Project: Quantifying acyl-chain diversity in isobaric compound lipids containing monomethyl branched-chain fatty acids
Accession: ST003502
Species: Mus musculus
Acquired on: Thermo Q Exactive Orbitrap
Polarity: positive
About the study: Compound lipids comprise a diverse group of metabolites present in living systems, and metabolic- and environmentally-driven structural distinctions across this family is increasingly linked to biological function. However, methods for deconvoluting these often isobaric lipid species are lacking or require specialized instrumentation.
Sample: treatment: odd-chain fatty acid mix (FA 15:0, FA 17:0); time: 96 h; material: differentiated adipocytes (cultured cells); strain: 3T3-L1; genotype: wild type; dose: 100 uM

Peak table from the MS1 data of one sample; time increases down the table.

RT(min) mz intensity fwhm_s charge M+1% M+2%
23.51 1516.2729 1.1e6 8 1 99 49
23.51 745.6225 9.2e5 10 - - -
23.51 479.4086 4.1e5 9 1 35 -
23.51 564.6063 4.0e5 4 1 45 -
23.52 794.7213 4.1e6 10 1 52 24
23.52 549.4875 1.2e6 15 1 42 -
23.52 521.4566 1.2e6 10 1 52 -
23.54 866.7224 3.8e6 8 1 60 -
23.54 822.7525 3.4e6 10 1 46 15
23.54 781.7099 1.7e6 10 - - -
23.54 768.7006 1.3e6 13 1 46 -
23.54 465.3933 1.3e6 7 1 40 -
23.54 467.4090 1.2e6 9 1 31 -
23.54 759.5889 1.0e6 10 1 50 23
23.54 812.6232 8.5e5 12 1 44 -
23.54 1490.2565 6.5e5 10 1 87 59
23.54 523.4711 4.1e5 6 1 26 -
23.54 1464.2414 3.6e5 10 1 90 63
23.55 840.7073 2.4e6 9 1 55 -
23.55 369.3356 8.3e5 7 1 25 -
23.55 871.6786 5.6e5 10 - - -
23.55 706.7785 3.5e5 5 1 59 -
23.57 537.5229 9.4e5 6 1 37 -
23.57 642.6018 7.5e5 6 1 49 -
23.57 845.6615 4.4e5 9 1 67 -
23.57 797.7382 4.0e5 12 - - -
23.58 782.7197 1.0e6 14 1 49 16
23.62 821.6619 4.2e6 9 1 54 14
23.62 717.5991 1.4e6 11 1 47 12
23.62 887.6933 8.8e5 7 - - -
23.62 858.7567 6.6e5 11 - - -
23.62 439.3776 6.2e5 10 1 29 -
23.62 884.7412 5.3e5 9 1 70 -
23.64 857.7245 8.9e5 9 - - -
23.64 837.6379 5.5e5 8 1 69 30
23.64 1573.4285 4.8e5 6 1 136 -
23.65 892.7923 5.6e5 9 1 58 -
23.67 872.7701 9.0e5 10 1 58 -
23.67 864.7632 7.3e5 10 1 50 -
23.67 859.7595 4.6e5 9 - - -
23.68 429.2395 5.1e5 11 1 27 -
23.68 866.7753 4.8e5 8 1 47 -
23.70 833.6616 5.5e5 8 1 55 -
23.71 828.7064 2.7e6 10 1 54 -
23.71 838.7467 6.8e5 8 1 49 24
23.71 948.8005 4.2e5 7 1 51 -
23.73 897.6929 2.5e6 6 1 57 18
23.73 871.6774 1.5e6 8 1 57 -
23.73 920.7666 7.3e5 6 1 68 -
23.73 962.8163 4.3e5 6 1 52 -
23.73 913.6661 3.5e5 6 1 78 31
23.74 870.7556 4.5e5 7 1 50 -
23.74 845.6612 4.4e5 9 - - -
23.75 840.7066 2.8e6 7 1 59 -
23.75 908.7536 8.9e5 7 1 63 33
23.75 1596.3324 4.3e5 10 1 128 74
23.77 847.7568 2.4e6 10 - - -
23.77 825.6362 2.1e6 10 1 51 23
23.77 547.4713 1.6e6 10 1 41 -
23.78 533.4556 3.2e6 8 1 32 -
23.78 861.7721 3.2e6 9 - - -
23.80 507.4399 3.1e6 9 1 35 -
23.80 882.7384 2.9e6 9 1 52 20
23.80 561.4870 1.3e6 7 1 32 -
23.80 1570.3198 1.2e6 8 1 91 54
23.80 521.4561 1.1e6 10 1 37 -
23.80 1546.3099 8.2e5 9 1 29 -
23.80 787.6788 3.8e5 7 - - -
23.81 888.8001 3.9e6 10 1 62 -
23.81 535.4719 2.3e6 8 1 39 -
23.81 519.4401 1.8e6 7 1 47 -
23.81 493.4245 1.6e6 7 1 29 -
23.81 481.4245 1.0e6 7 1 37 -
23.83 836.7674 3.8e6 10 1 55 15
23.83 799.6206 2.2e6 11 1 61 22
23.83 773.6053 9.8e5 10 1 57 24
23.83 479.4088 8.9e5 9 1 32 -
23.83 918.7530 7.7e5 12 1 65 -
23.83 509.4565 6.5e5 7 1 36 -
23.84 1544.3034 1.3e6 9 1 109 -
23.84 1518.2890 9.6e5 8 1 108 72
23.84 859.6783 7.5e5 8 1 51 65
23.84 563.5027 5.3e5 15 1 42 -
23.84 1492.2732 4.8e5 7 1 133 68
23.86 467.4087 5.2e5 10 - - -
23.86 505.4244 4.2e5 10 - - -
23.86 761.6652 3.7e5 9 - - -
23.87 854.7220 3.7e6 10 1 65 -
23.88 796.7366 1.4e6 11 1 61 16
23.88 810.7477 1.0e6 13 1 43 -
23.90 866.7790 3.8e5 14 1 55 -
23.91 731.6154 1.5e6 9 1 48 20
23.91 453.3932 6.6e5 9 1 38 -
23.91 783.7223 6.1e5 9 1 36 -
23.94 835.6776 2.8e6 9 1 52 14
23.94 901.7097 8.3e5 10 1 57 21
23.94 901.8048 5.9e5 12 - - -
23.94 851.6530 4.3e5 6 1 72 23
23.96 886.7855 8.2e5 14 1 75 -
23.96 924.7972 6.9e5 8 1 51 -
23.96 938.8166 6.2e5 8 - - -
23.96 873.7747 4.9e5 10 - - -
23.96 876.6978 4.2e5 6 - - -
23.97 873.6934 2.7e6 7 1 61 -
23.97 914.8173 5.8e5 10 1 65 22
23.97 889.6658 4.1e5 7 1 59 -
23.99 413.2656 3.4e6 9 1 31 4
23.99 479.3919 3.0e6 163 1 20 -
23.99 871.7442 2.4e6 8 1 16 -
23.99 847.6780 1.9e6 9 1 56 22
23.99 899.7092 1.0e6 7 1 67 -
23.99 884.7712 5.1e5 6 1 55 -
23.99 910.7881 5.1e5 9 1 71 -
23.99 926.8139 5.0e5 8 1 49 -
23.99 952.8296 4.7e5 8 1 56 46
23.99 912.8005 4.6e5 10 1 91 -
24.00 406.2523 2.0e6 247 - - -
24.01 911.7070 9.6e5 3 1 48 -
24.01 852.7643 5.4e5 7 1 50 -
24.01 466.3793 3.9e5 8 - - -
24.03 891.6690 5.7e5 3 - - -
24.04 885.6928 1.9e6 6 1 62 -
24.04 964.8288 4.7e5 7 - - -
24.06 1624.3679 2.6e6 9 1 117 57
24.07 1598.3521 2.8e6 10 - - -
24.07 819.7895 2.7e6 9 - - -
24.07 801.6935 1.5e6 9 1 76 41
24.07 871.7577 1.3e6 3 - - -
24.07 922.7695 1.2e6 19 1 66 -
24.07 1601.3581 9.8e5 9 - - -
24.07 819.6213 9.0e5 9 - - -
24.09 204.6792 9.7e5 8 - - -
24.09 1721.4660 4.9e5 7 1 129 -
24.09 204.9300 4.9e5 9 - - -
24.09 859.6801 4.2e5 7 - - -
24.10 311.2572 7.1e5 13 - - -
24.10 237.2207 4.4e5 10 - - -
24.11 1599.3540 3.5e6 10 1 60 -
24.11 535.4720 2.0e6 9 - - -
24.11 575.5022 1.8e6 9 1 44 -
24.11 533.4560 1.8e6 7 1 41 -
24.11 775.6814 1.2e6 7 - - -
24.11 776.6849 1.1e6 7 - - -
24.13 495.4402 4.1e6 7 1 32 -
24.13 634.4525 4.5e5 10 - - -
24.14 818.7862 2.9e6 9 - - -
24.14 813.6365 2.9e6 13 1 71 25
24.14 1572.3353 2.9e6 9 1 133 78
24.14 1546.3179 2.1e6 8 1 100 59
24.14 507.4399 1.6e6 9 1 41 -
24.17 493.4243 3.6e6 9 1 31 -
24.17 787.6216 1.1e6 10 1 63 -
24.17 577.5185 7.2e5 9 - - -
24.17 1520.3037 7.0e5 7 1 101 -
24.17 481.4241 6.2e5 8 - - -
24.17 879.8096 5.7e5 9 - - -
24.17 574.4905 3.9e5 9 - - -
24.18 880.7938 6.1e5 8 1 77 -
24.18 371.1005 5.3e5 144 - - -
24.18 810.6660 4.6e5 6 - - -
24.20 810.7518 3.0e6 9 1 53 12
24.20 523.4719 1.6e6 8 1 37 -
24.20 873.6928 1.4e6 9 1 60 -
24.20 854.7788 5.4e5 8 - - -
24.20 590.4257 3.7e5 13 - - -
24.21 901.8041 1.2e6 13 - - -
24.21 825.7701 9.0e5 8 - - -
24.23 745.6305 1.4e6 8 1 60 -
24.23 467.4087 1.3e6 9 1 33 -
24.23 818.6580 7.4e5 6 - - -
24.23 551.5029 6.8e5 9 - - -
24.24 914.8156 2.4e6 12 1 58 -
24.24 928.8308 1.8e6 11 1 49 20
24.24 865.6677 1.0e6 9 - - -
24.24 797.7394 9.9e5 9 - - -
24.24 573.4868 9.0e5 11 - - -
24.24 944.7686 5.3e5 6 - - -
24.24 1650.3794 4.9e5 4 1 62 -
24.24 448.3496 4.5e5 13 - - -
24.24 847.6778 4.0e5 8 - - -
24.26 900.8006 1.9e6 14 - - -
24.26 910.7726 1.8e6 17 1 55 -
24.26 887.7893 8.5e5 12 - - -
24.26 970.7856 5.1e5 5 1 62 -
24.26 892.7953 4.7e5 7 1 75 -
24.26 435.3210 3.7e5 11 - - -
24.27 866.7768 6.6e5 9 1 65 -
24.27 913.7262 4.6e5 7 1 87 77
24.27 738.6601 3.9e5 7 - - -
24.29 866.6719 4.9e5 8 - - -
24.30 861.6929 2.7e6 6 1 55 -
24.30 413.2655 2.2e6 9 1 23 -
24.30 887.7098 2.0e6 8 1 64 34
24.30 912.8007 5.9e5 7 1 66 -
24.30 480.3947 5.8e5 15 - - -
24.30 924.8002 3.7e5 7 - - -
24.31 450.3570 2.3e6 10 1 27 -
24.31 909.7704 2.0e6 20 - - -
24.31 940.8326 7.5e5 9 1 62 28
24.31 952.8296 6.2e5 10 1 52 -
24.31 899.7859 5.4e5 6 - - -
24.33 926.8158 8.5e5 8 1 74 -
24.33 949.8005 4.0e5 3 - - -
24.33 946.7797 3.5e5 7 1 66 -
24.34 925.7232 1.8e6 5 1 62 -
24.36 853.6645 2.7e6 8 1 54 -
24.36 950.8159 6.5e5 4 1 89 -
24.36 936.7920 6.0e5 4 - - -
24.36 1639.3813 5.5e5 4 - - -
24.36 1613.3698 5.0e5 3 - - -
24.37 1652.3989 1.4e6 7 1 123 60
24.39 880.7135 1.3e6 5 1 51 -
24.39 978.8455 6.5e5 6 - - -
24.39 208.1831 5.5e5 10 - - -
24.39 502.3733 4.0e5 14 - - -
24.40 899.7065 3.7e6 10 1 75 30
24.40 1626.3810 2.8e6 9 1 102 56
24.40 863.6857 1.2e6 3 1 71 -
24.40 815.7095 1.1e6 7 - - -
24.40 576.5060 6.4e5 15 - - -
24.40 208.4339 4.0e5 9 - - -
24.41 827.6534 3.2e6 12 1 82 -
24.41 789.6968 1.7e6 8 - - -
24.41 873.6895 1.2e6 9 - - -
24.43 201.6792 1.1e6 10 - - -
24.43 201.9300 5.6e5 10 - - -
24.44 533.4561 3.0e6 9 1 46 -
24.46 1600.3661 4.1e6 9 1 113 58
24.46 1595.4079 7.4e5 8 - - -
24.47 1574.3499 3.3e6 9 1 104 58
24.47 802.6367 1.1e6 8 - - -
24.47 790.6974 9.4e5 8 - - -
24.47 763.6768 7.9e5 6 - - -
24.47 947.7907 5.1e5 8 - - -
24.47 206.0493 3.6e5 8 - - -
24.48 507.4401 3.6e6 9 1 39 -
24.48 563.5026 2.1e6 9 - - -
24.50 495.4406 1.5e6 9 1 36 -
24.50 523.4718 1.4e6 9 1 30 -
24.50 493.4241 5.5e5 6 - - -
24.50 1570.3964 5.3e5 7 - - -
24.51 787.6661 1.9e6 10 - - -
24.51 1548.3364 1.5e6 7 1 95 50
24.51 481.4242 1.3e6 8 1 41 -
24.51 564.5058 1.3e6 7 - - -
24.51 943.8513 6.0e5 11 - - -
24.51 519.4400 5.7e5 7 - - -
24.51 577.5184 4.8e5 8 - - -
24.53 863.7089 3.8e6 11 1 50 23
24.53 824.7695 3.6e6 8 1 54 17
24.53 537.4876 1.9e6 7 1 46 -
24.53 801.6391 1.7e6 8 - - -
24.53 759.6463 1.7e6 10 1 47 -
24.53 780.6476 1.3e6 7 - - -
24.53 887.7123 8.4e5 7 1 68 -
24.53 861.6930 6.7e5 7 - - -
24.53 868.7960 6.1e5 8 - - -
24.54 928.8299 1.7e6 14 1 73 -
24.54 915.8165 9.5e5 13 - - -
24.54 551.5019 4.4e5 8 - - -
24.56 760.5830 1.4e6 4 - - -
24.56 732.5528 1.2e6 3 - - -
24.56 573.4865 6.8e5 9 - - -
24.56 946.7816 6.7e5 4 - - -
24.56 764.6782 4.0e5 7 - - -
24.56 879.6774 3.8e5 8 1 68 -
24.57 762.6955 4.6e5 7 - - -
24.57 750.5574 3.8e5 8 - - -
24.58 480.3949 5.2e5 13 - - -
24.58 448.3494 4.4e5 16 - - -
24.58 724.6807 3.9e5 7 - - -
24.61 413.2656 1.7e6 7 1 26 -
24.61 927.7406 7.7e5 7 1 75 43
24.61 407.2557 7.0e5 36 - - -
24.63 436.3413 3.5e6 11 - - -
24.63 450.3572 2.0e6 10 1 32 -
24.63 465.3761 1.7e6 15 - - -
24.63 980.8608 9.1e5 7 1 70 -
24.63 952.8309 8.9e5 7 1 78 -
24.63 938.8154 7.4e5 7 1 59 -
24.64 940.8330 1.7e6 6 1 74 48
24.64 926.8164 1.4e6 6 1 81 -
24.64 900.7996 1.3e6 13 - - -
24.64 966.8463 1.2e6 8 1 53 31
24.64 912.7988 1.2e6 7 1 70 -
24.64 891.6840 7.1e5 5 1 57 -
24.64 917.7013 5.2e5 5 - - -
24.64 261.1479 4.5e5 12 - - -
24.65 934.7852 3.3e6 7 1 76 31
24.65 954.8452 1.3e6 7 1 69 -
24.65 878.7581 5.3e5 5 1 60 -
24.65 1640.3966 4.9e5 3 - - -
24.65 939.7429 4.2e5 5 1 49 -
24.67 770.7121 6.4e5 5 - - -
24.67 1667.4143 5.4e5 3 - - -
24.68 867.6822 3.2e6 8 1 61 23
24.68 1680.4294 2.1e6 4 1 123 86
24.68 913.7238 1.3e6 5 1 65 31
24.71 847.6883 2.6e6 7 - - -
24.71 887.7854 1.9e6 14 - - -
24.71 211.6869 9.5e5 7 - - -
24.71 211.9377 4.7e5 7 - - -
24.73 1654.4133 2.9e6 4 1 86 50
24.74 1650.4589 9.5e5 5 - - -
24.75 561.4871 4.2e6 8 1 46 -
24.75 1628.3974 3.8e6 12 1 98 52
24.75 803.7115 2.9e6 7 1 69 43
24.75 1623.4393 1.8e6 7 1 141 73
24.75 829.7270 1.7e6 10 - - -
24.75 205.4339 1.1e6 10 - - -
24.75 843.6695 7.2e5 3 - - -
24.77 205.1831 1.9e6 9 - - -
24.77 237.2209 7.9e5 9 - - -
24.78 219.2102 5.0e5 7 - - -
24.80 821.8045 4.0e6 9 - - -
24.80 820.8645 2.3e6 9 - - -
24.80 311.2574 8.7e5 11 - - -
24.81 1597.4267 2.3e6 6 1 81 55
24.81 842.6680 2.1e6 15 - - -
24.81 1571.4114 1.8e6 5 1 88 -
24.81 313.2731 7.9e5 10 - - -
24.82 1602.3822 3.3e6 10 1 114 72
24.82 509.4553 2.4e6 8 1 43 -
24.82 801.6801 2.1e6 5 - - -
24.82 537.4858 1.6e6 4 - - -
24.85 495.4399 3.5e6 8 1 30 -
24.85 818.7238 2.9e6 8 - - -
24.85 825.7743 2.5e6 7 1 26 -
24.85 1576.3671 2.4e6 8 1 111 44
24.85 577.5173 1.9e6 9 1 57 -
24.85 760.5868 1.6e6 4 - - -
24.85 828.7048 1.2e6 4 - - -
24.85 882.8100 1.2e6 9 - - -
24.85 843.6704 9.7e5 4 - - -
24.87 815.6528 2.1e6 12 1 51 -
24.87 552.5053 1.5e6 6 - - -
24.87 573.4874 1.4e6 10 1 33 -
24.87 901.7224 8.9e5 4 1 76 -
24.87 1550.3494 7.9e5 5 1 128 -
24.87 1681.4289 6.5e5 7 - - -
24.87 507.4401 5.2e5 7 - - -
24.87 371.1004 5.0e5 33 - - -
24.88 852.7968 4.0e6 11 1 43 -
24.88 773.6634 2.5e6 9 1 54 -
24.88 942.8480 1.6e6 15 1 78 -
24.88 1654.4119 1.1e6 9 - - -
24.88 738.6955 7.7e5 4 - - -
24.88 493.4604 4.0e5 5 - - -
24.90 877.7262 4.0e6 12 1 64 21
24.90 875.7124 1.1e6 6 1 51 -
24.90 847.6726 1.0e6 6 - - -
24.90 856.7968 9.8e5 6 - - -
24.90 837.6951 6.6e5 7 - - -
24.90 854.7166 6.0e5 9 - - -
24.91 776.7137 1.2e6 7 - - -
24.91 261.1479 4.4e5 14 - - -
24.92 764.7099 4.7e5 6 - - -
24.94 465.3763 1.4e6 13 - - -
24.94 519.4404 7.5e5 7 - - -
24.94 812.7549 4.8e5 8 - - -
24.94 852.7448 3.6e5 7 - - -
24.95 936.8005 1.8e6 9 1 72 49
24.95 450.3570 1.6e6 10 1 39 -
24.95 750.6976 7.6e5 6 1 56 -
24.95 764.5718 4.1e5 7 - - -
24.97 867.6826 1.7e6 8 1 59 -
24.97 493.4074 1.2e6 11 1 25 -
24.97 926.8120 1.2e6 9 1 57 -
24.97 413.2654 1.1e6 7 1 30 -
24.97 280.1619 1.1e6 13 - - -
24.97 903.7408 1.0e6 12 1 46 -
24.97 956.8624 1.0e6 13 - - -
24.97 777.7158 7.3e5 5 - - -
24.97 448.3496 6.1e5 8 - - -
24.97 880.7758 3.8e5 5 - - -
24.98 889.7248 3.6e6 7 1 61 22
24.98 436.3414 2.9e6 9 1 31 -
24.98 915.7405 1.5e6 8 1 71 28
24.98 928.8328 1.4e6 15 1 71 -
24.98 914.8173 1.2e6 10 1 54 -
24.98 968.8612 1.1e6 6 1 59 21
24.98 940.8300 1.1e6 6 1 58 -
24.98 732.5508 4.5e5 8 - - -
24.98 954.7606 3.8e5 5 - - -
25.00 863.7108 1.8e6 6 1 56 -
25.00 954.8481 1.2e6 7 1 67 -
25.01 492.4039 3.7e6 12 - - -
25.01 1694.4438 6.1e5 4 - - -
25.01 1668.4284 5.9e5 3 1 111 50
25.01 994.8779 5.1e5 4 - - -
25.01 892.7741 5.0e5 4 - - -
25.01 1642.4124 3.6e5 5 1 153 -
25.02 881.6972 2.2e6 7 1 64 -
25.02 992.8613 6.2e5 3 - - -
25.04 927.7390 1.9e6 7 - - -
25.04 928.7428 1.8e6 4 1 29 -
25.04 843.7430 1.1e6 5 - - -
25.04 1708.4584 9.4e5 4 1 134 103
25.04 215.1908 5.8e5 5 - - -
25.05 1682.4427 2.5e6 4 1 100 51
